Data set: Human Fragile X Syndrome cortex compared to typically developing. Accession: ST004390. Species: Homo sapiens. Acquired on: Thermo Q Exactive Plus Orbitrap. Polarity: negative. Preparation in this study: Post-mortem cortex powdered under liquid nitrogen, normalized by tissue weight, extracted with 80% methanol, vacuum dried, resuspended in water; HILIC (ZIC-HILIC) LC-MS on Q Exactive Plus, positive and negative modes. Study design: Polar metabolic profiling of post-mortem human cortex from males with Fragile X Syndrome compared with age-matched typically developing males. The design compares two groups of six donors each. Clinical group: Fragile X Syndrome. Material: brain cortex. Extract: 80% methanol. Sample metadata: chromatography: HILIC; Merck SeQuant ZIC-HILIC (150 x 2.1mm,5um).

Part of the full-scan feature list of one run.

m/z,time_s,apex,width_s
158.934,676,5.6e4,22
130.040,676,4.7e4,28
368.999,676,3.4e4,20
238.888,676,3.2e4,9
103.058,676,2.9e4,25
187.024,678,5.2e4,16
176.932,679,4.5e4,20
462.067,679,1.2e5,20
475.169,681,4.2e4,23
230.530,681,1.0e5,19
74.992,682,1.5e5,38
604.071,682,1.0e5,18
304.079,682,4.2e4,13
210.931,682,2.8e4,15
198.923,682,2.8e4,20
525.020,682,2.9e4,20
432.126,684,7.4e4,16
143.107,685,2.4e5,41
166.065,685,3.3e4,154
199.097,685,3.1e4,118
74.023,687,1.2e5,22
124.006,687,2.9e4,82
140.071,688,3.3e4,74
125.096,688,3.0e4,26
107.035,689,2.7e5,6
132.056,689,1.4e5,9
145.051,689,8.0e4,6
121.051,689,6.9e4,7
122.035,689,5.7e4,6
133.051,689,5.7e4,7
130.040,689,5.6e4,7
118.040,689,5.5e4,7
148.051,689,5.5e4,7
120.056,689,5.4e4,10
136.051,689,4.9e4,9
134.035,689,4.7e4,7
157.051,689,4.4e4,10
175.062,689,4.3e4,6
105.045,689,3.9e4,7
150.066,689,3.8e4,9
